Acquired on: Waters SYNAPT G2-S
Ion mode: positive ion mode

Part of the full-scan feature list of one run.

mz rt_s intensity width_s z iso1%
525.2632 379 3.0e3 42 - -
587.2930 379 2.1e3 42 - -
611.3098 379 1.8e3 21 - -
698.3408 379 1.3e3 25 - -
525.2854 379 1.2e3 21 - -
303.1076 384 4.9e3 52 - -
646.3346 384 2.7e3 38 - -
645.3087 384 1.8e3 81 - -
640.3078 384 1.6e3 38 - -
667.3273 384 1.4e3 26 - -
483.2569 384 1.3e3 30 - -
767.3957 387 7.5e3 12 - -
840.0755 387 3.7e3 51 - -
781.7134 387 2.7e3 16 3 189
555.2666 387 2.4e3 35 - -
478.2603 387 1.8e3 42 - -
461.2421 387 1.8e3 42 - -
547.2854 387 1.6e3 54 - -
686.3545 387 1.3e3 26 - -
665.3126 387 1.0e3 38 - -
789.3803 391 8.3e3 35 - -
577.3000 391 3.6e3 68 - -
621.3038 391 2.7e3 72 - -
701.3452 391 2.5e3 35 - -
579.2952 391 2.0e3 46 - -
684.3151 391 2.0e3 33 - -
842.0797 391 1.8e3 17 - -
683.3435 391 1.7e3 47 - -
599.2893 391 1.7e3 51 - -
825.1096 391 1.6e3 25 - -
762.3698 391 1.6e3 38 - -
759.7302 396 3.6e3 21 - -
226.1046 396 2.7e3 26 - -
602.3256 396 2.6e3 30 - -
639.3366 396 2.4e3 33 - -
774.3820 396 2.3e3 38 3 159
631.8055 396 2.1e3 35 - -
598.2890 396 2.0e3 56 - -
636.2927 396 1.8e3 22 - -
308.0874 396 1.8e3 52 - -
563.2795 396 1.6e3 56 - -
423.2205 396 1.4e3 30 - -
685.0071 400 8.4e3 14 - -
215.1250 400 6.6e3 30 - -
789.3689 400 4.6e3 22 - -
516.7627 400 3.2e3 21 2 89
576.3058 400 2.9e3 38 - -
775.3798 400 2.4e3 37 - -
685.3262 400 2.4e3 35 - -
248.0863 400 2.1e3 26 - -
588.2867 400 1.9e3 42 - -
523.2675 400 1.8e3 30 - -
648.2968 400 1.7e3 47 - -
693.3397 400 1.7e3 51 - -
536.2854 400 1.6e3 42 - -
674.3433 400 1.5e3 35 - -
771.3819 400 1.4e3 21 - -
572.3063 400 1.1e3 56 - -
505.7730 405 8.1e3 26 2 71
646.2830 405 6.7e3 17 - -
504.2777 405 4.4e3 17 - -
788.8828 405 4.0e3 30 - -
528.2573 405 3.0e3 25 - -
130.9666 405 3.0e3 365 - -
661.3180 405 2.8e3 35 - -
539.2801 405 2.6e3 44 - -
461.7384 405 2.4e3 33 - -
578.3027 405 2.0e3 30 - -
702.3600 405 2.0e3 42 - -
527.2735 405 1.7e3 42 - -
607.2918 405 1.6e3 30 - -
682.3391 405 1.5e3 30 - -
268.9094 405 1.4e3 136 - -
626.3128 408 3.3e3 90 - -
631.8142 408 3.2e3 22 2 88
620.3117 408 3.1e3 47 - -
701.8240 408 2.2e3 21 - -
627.3124 408 2.2e3 55 - -
708.3433 408 1.8e3 51 - -
668.3352 408 1.8e3 35 - -
612.3163 408 1.8e3 30 - -
724.3131 408 1.6e3 22 - -
573.2826 413 7.1e3 26 - -
794.3601 413 1.9e3 37 - -
649.3198 413 1.6e3 35 - -
525.7688 417 9.8e3 17 2 39
517.2688 417 8.9e3 21 - -
631.1231 417 7.4e3 17 - -
525.9362 417 5.7e3 26 3 67
616.3196 417 5.0e3 30 - -
788.3992 417 4.7e3 26 - -
580.2966 417 4.0e3 21 - -
681.3572 417 2.8e3 30 - -
818.1393 417 2.3e3 16 - -
712.8098 417 2.1e3 16 2 113
593.3061 417 2.0e3 39 - -
718.3302 417 1.8e3 39 - -
669.3437 417 1.7e3 35 - -
791.9736 417 1.7e3 39 - -
533.2733 421 9.5e3 21 - -
631.3242 421 5.7e3 34 - -
759.9642 421 3.1e3 47 - -
673.3370 421 3.1e3 34 - -
711.3588 421 2.9e3 42 - -
519.2607 421 2.7e3 35 - -
663.3274 421 2.3e3 42 - -
623.3081 421 2.2e3 39 - -
642.3107 421 2.0e3 26 - -
738.3418 421 1.8e3 34 - -
730.3223 421 1.8e3 34 - -
534.2850 421 1.7e3 56 - -
758.3712 421 1.6e3 30 - -
746.3562 421 1.6e3 25 - -
662.3352 421 1.5e3 35 - -
634.3146 426 3.5e3 26 - -
639.3156 426 3.1e3 21 - -
692.3398 426 2.9e3 51 - -
590.2926 426 2.8e3 35 - -
653.3161 426 2.5e3 35 - -
794.3727 426 2.2e3 77 - -
830.3867 426 2.1e3 51 - -
701.3245 426 1.8e3 25 - -
803.3851 426 1.7e3 35 - -
620.8117 426 1.6e3 30 - -
750.3736 426 1.5e3 17 - -
776.3401 426 1.5e3 42 - -
681.3448 429 5.8e3 17 - -
818.3874 429 4.3e3 34 - -
763.3625 429 4.3e3 47 - -
596.3013 429 4.1e3 42 - -
783.3670 429 3.3e3 42 - -
563.2855 429 3.3e3 23 - -
346.2204 429 2.8e3 30 - -
806.3791 429 2.1e3 21 - -
758.3419 429 2.1e3 30 - -
546.2837 429 2.0e3 68 - -
301.0741 429 1.8e3 279 - -
666.3122 429 1.7e3 34 - -
547.2788 429 1.7e3 26 - -
810.3813 429 1.6e3 34 - -
773.3649 429 1.6e3 30 - -
517.5130 435 8.6e3 21 - -
517.7661 435 6.4e3 34 - -
709.3736 435 6.2e3 25 - -
785.3672 435 3.3e3 55 - -
771.3453 435 3.2e3 55 - -
643.3025 435 2.2e3 34 - -
713.3417 435 2.1e3 42 - -
620.2939 435 2.1e3 17 - -
683.3326 435 2.1e3 51 - -
632.2947 435 1.9e3 26 - -
756.3522 435 1.7e3 44 - -
657.3167 435 1.5e3 35 - -
617.3057 438 6.6e3 21 - -
689.6799 438 6.0e3 17 3 64
190.9329 438 5.3e3 378 - -
793.5762 438 4.0e3 37 - -
718.3632 438 3.4e3 42 - -
793.7816 438 3.1e3 30 - -
697.3435 438 3.0e3 47 - -
652.3207 438 2.2e3 55 - -
698.3343 438 1.8e3 26 - -
791.3757 443 1.0e4 35 - -
793.1775 443 9.7e3 25 - -
792.9778 443 7.5e3 16 - -
791.1781 443 5.7e3 21 - -
791.5767 443 5.7e3 25 - -
755.3587 443 5.1e3 42 - -
574.2902 443 4.1e3 35 - -
766.3578 443 3.1e3 30 - -
791.7752 443 3.1e3 42 - -
789.9750 443 2.9e3 21 - -
133.0612 443 2.9e3 146 - -
843.4052 443 2.7e3 37 - -
688.3275 443 2.3e3 26 - -
629.8220 447 8.6e3 30 2 104
544.2922 447 5.6e3 16 - -
769.3496 447 4.3e3 17 - -
836.4081 447 3.7e3 30 - -
652.3077 447 3.5e3 39 - -
555.2838 447 2.7e3 21 - -
574.2819 447 2.5e3 60 - -
692.9359 451 6.8e3 21 - -
606.3200 451 5.1e3 34 - -
736.1572 451 3.7e3 34 - -
767.3666 451 3.4e3 25 - -
747.3619 451 3.3e3 98 - -
738.3612 451 2.5e3 42 - -
619.3154 456 9.6e3 34 - -
792.9052 456 9.0e3 23 - -
641.3141 456 8.0e3 39 - -
619.1896 456 7.9e3 26 - -
707.5027 456 7.1e3 26 - -
801.3837 456 6.7e3 30 - -
733.3675 456 6.7e3 35 - -
695.4983 456 6.5e3 23 - -
694.3451 456 5.8e3 35 - -
618.9398 456 5.0e3 26 - -
736.3585 456 4.8e3 51 - -
603.3094 456 4.7e3 47 - -
668.6265 456 4.0e3 18 - -
735.9564 456 3.7e3 16 - -
532.2735 456 3.6e3 35 - -
774.3906 456 3.2e3 34 - -
695.3666 456 2.3e3 34 - -
619.0626 459 8.8e3 23 - -
689.3502 459 7.8e3 55 1 30
621.0640 459 6.7e3 23 - -
749.3822 459 6.5e3 42 - -
707.3607 459 5.9e3 34 1 49
562.2953 459 5.0e3 39 - -
707.7926 459 4.5e3 21 - -
645.3195 459 3.3e3 64 - -
601.3112 459 3.1e3 69 - -
665.3349 459 3.0e3 26 - -
745.3805 459 2.9e3 47 - -
722.3541 459 2.4e3 44 - -
551.2863 464 1.0e4 42 2 62
598.3052 464 6.4e3 21 - -
680.9051 464 5.5e3 21 - -
576.2964 464 4.7e3 30 - -
699.6429 464 4.6e3 39 - -
614.3087 464 4.5e3 37 - -
610.3130 464 4.2e3 56 - -
596.3108 464 4.1e3 34 - -
697.3519 464 4.1e3 51 1 55
725.3587 464 4.0e3 42 - -
684.6313 464 4.0e3 18 - -
709.3479 464 3.5e3 72 - -
613.3086 464 3.4e3 35 - -
626.3295 464 3.3e3 30 - -
730.3679 464 3.2e3 73 - -
661.9485 464 3.0e3 23 - -
636.3248 464 2.9e3 52 - -
809.4021 464 2.1e3 35 - -
642.7624 468 1.0e4 18 - -
695.3517 468 8.8e3 26 - -
668.3414 468 7.1e3 26 - -
578.9241 468 7.0e3 18 - -
790.0693 468 6.6e3 21 3 103
646.3329 468 6.3e3 30 - -
754.3913 468 6.2e3 30 - -
722.8622 468 6.0e3 30 2 108
592.3039 468 5.8e3 26 - -
658.3359 468 5.3e3 42 - -
779.3717 468 5.2e3 30 - -
547.2863 468 5.2e3 21 - -
629.3227 468 4.0e3 42 - -
612.3068 468 3.8e3 42 - -
651.3351 468 3.7e3 34 - -
112.9561 468 3.7e3 369 - -
706.3643 468 3.5e3 51 - -
689.5984 468 3.3e3 44 - -
777.3904 468 3.1e3 26 - -
715.3593 468 3.1e3 63 - -
597.3046 468 2.9e3 65 - -
694.6405 468 2.8e3 25 - -
726.3509 468 2.6e3 69 - -
820.4081 468 2.6e3 35 - -
714.3501 468 2.6e3 47 - -
677.7758 473 7.1e3 21 - -
789.3836 473 7.1e3 65 - -
717.3619 473 4.3e3 39 - -
783.8473 473 3.6e3 47 2 107
606.8169 473 3.4e3 42 - -
548.2829 473 3.3e3 30 - -
849.3896 473 2.6e3 34 - -
726.3397 473 2.5e3 35 - -
579.2820 473 2.3e3 60 - -
712.3550 473 2.2e3 39 - -
787.3738 473 2.2e3 63 - -
649.3139 473 2.1e3 63 - -
680.9220 477 8.3e3 16 - -
594.9427 477 5.5e3 30 - -
791.3905 477 4.1e3 42 - -
666.3400 477 3.3e3 39 - -
692.3466 477 2.4e3 67 - -
677.6335 481 9.0e3 21 - -
713.3612 481 4.5e3 42 - -
641.3216 481 3.2e3 39 - -
712.3700 481 2.4e3 39 - -
745.3576 481 1.9e3 30 - -
621.3035 486 4.6e3 39 - -
585.2990 486 3.8e3 34 - -
728.0326 486 2.6e3 21 - -
837.3887 486 2.4e3 33 - -
806.3699 486 2.0e3 46 - -
791.5767 489 9.1e3 17 - -
755.3639 489 8.0e3 21 - -
648.3197 489 7.7e3 17 - -
763.3666 489 4.7e3 42 - -
734.3487 489 4.6e3 47 - -
827.1403 489 4.3e3 44 - -
595.2992 489 3.5e3 39 - -
239.0883 489 3.4e3 17 - -
769.3573 489 2.8e3 21 - -
792.3600 489 2.6e3 30 - -
682.3394 489 2.5e3 89 - -
840.4042 489 2.4e3 30 - -
789.3665 489 2.3e3 38 - -
839.4086 489 2.3e3 35 - -
753.3676 489 2.3e3 38 - -
828.3881 489 2.0e3 22 - -
749.3411 489 1.9e3 25 - -
832.4187 489 1.7e3 26 - -
547.2794 494 4.8e3 25 - -
624.3205 494 4.5e3 68 - -
695.3386 494 3.4e3 93 - -
731.3595 494 2.8e3 44 - -
677.3340 494 2.7e3 30 - -
492.7575 494 2.4e3 17 - -
659.3178 494 2.4e3 56 - -
666.3209 494 2.4e3 26 - -
693.3520 494 2.3e3 30 - -
617.3166 494 2.1e3 90 - -
834.4104 494 1.8e3 30 - -
538.5268 498 1.0e4 26 - -
656.3251 498 5.6e3 21 - -
718.3678 498 5.3e3 30 - -
694.3414 498 4.3e3 21 - -
631.3327 498 4.1e3 26 - -
842.4374 498 4.0e3 21 - -
835.4141 498 3.5e3 26 - -
848.4343 498 3.3e3 39 - -
738.3536 498 3.2e3 68 - -
690.3421 498 3.0e3 51 - -
848.4173 498 2.5e3 26 - -
712.3443 498 2.5e3 30 - -
647.8143 498 2.4e3 26 - -
773.3672 498 2.3e3 60 - -
707.3369 498 2.3e3 47 - -
810.4028 498 2.1e3 67 - -
805.3720 498 1.8e3 47 - -
702.3662 498 1.6e3 33 - -
727.6907 503 4.4e3 25 - -
552.2907 503 4.0e3 26 - -
727.3421 503 3.6e3 60 - -
813.4047 503 3.0e3 55 - -
716.3624 503 2.9e3 39 - -
811.3944 503 2.8e3 42 - -
710.3358 503 2.7e3 33 - -
779.3649 503 2.1e3 21 - -
819.3964 503 1.9e3 47 - -
778.3491 503 1.8e3 21 - -
635.3013 503 1.7e3 47 - -
736.3453 503 1.7e3 51 - -
791.8803 503 1.5e3 39 - -
801.3865 507 4.6e3 30 - -
713.3464 507 4.5e3 16 - -
795.3979 507 4.1e3 52 1 67
788.3935 507 4.0e3 30 - -
770.3631 507 3.5e3 76 - -
735.3580 507 3.3e3 51 - -
825.9030 507 3.2e3 42 - -
823.3821 507 2.3e3 38 - -
650.3284 507 1.9e3 25 - -
137.9875 507 1.7e3 86 - -
652.3278 507 1.7e3 30 - -
728.3780 510 4.6e3 33 - -
826.9317 510 4.0e3 30 - -
579.2843 510 3.3e3 26 - -
761.3668 510 3.0e3 98 - -
790.3782 510 2.2e3 42 - -
447.0900 515 1.0e4 12 - -
747.3729 515 8.0e3 30 - -
784.3799 515 7.1e3 21 - -
821.3917 515 6.9e3 21 - -
589.3071 515 3.7e3 38 - -
545.2767 515 2.4e3 33 - -
700.3568 515 2.4e3 39 - -
753.3838 515 2.3e3 26 - -
643.3083 515 2.0e3 30 - -
678.3259 515 2.0e3 33 - -
720.3660 515 2.0e3 47 - -
820.5928 519 4.0e3 33 - -
794.3662 519 3.5e3 35 - -
732.3499 519 3.3e3 42 1 72
772.3997 519 2.8e3 38 - -
698.3293 519 2.7e3 30 - -
839.3832 519 2.6e3 25 - -
835.4000 519 2.5e3 21 - -
301.0739 519 2.3e3 93 - -
735.3410 519 2.3e3 30 - -
799.3877 519 2.1e3 60 - -
812.4031 519 1.9e3 47 - -
616.3063 519 1.8e3 33 - -
804.3687 519 1.7e3 47 - -
167.9170 519 1.6e3 77 - -
729.3607 524 6.1e3 68 - -
714.3371 524 2.8e3 30 - -
686.3390 524 2.8e3 81 - -
764.3810 524 2.1e3 37 - -
841.3720 524 2.1e3 38 - -
195.9115 524 1.9e3 72 - -
661.3092 524 1.9e3 26 - -
685.3324 524 1.7e3 51 - -
726.3349 528 4.2e3 30 2 70
740.3501 528 3.3e3 76 - -
229.1409 528 3.3e3 21 - -
709.3467 528 3.3e3 47 - -
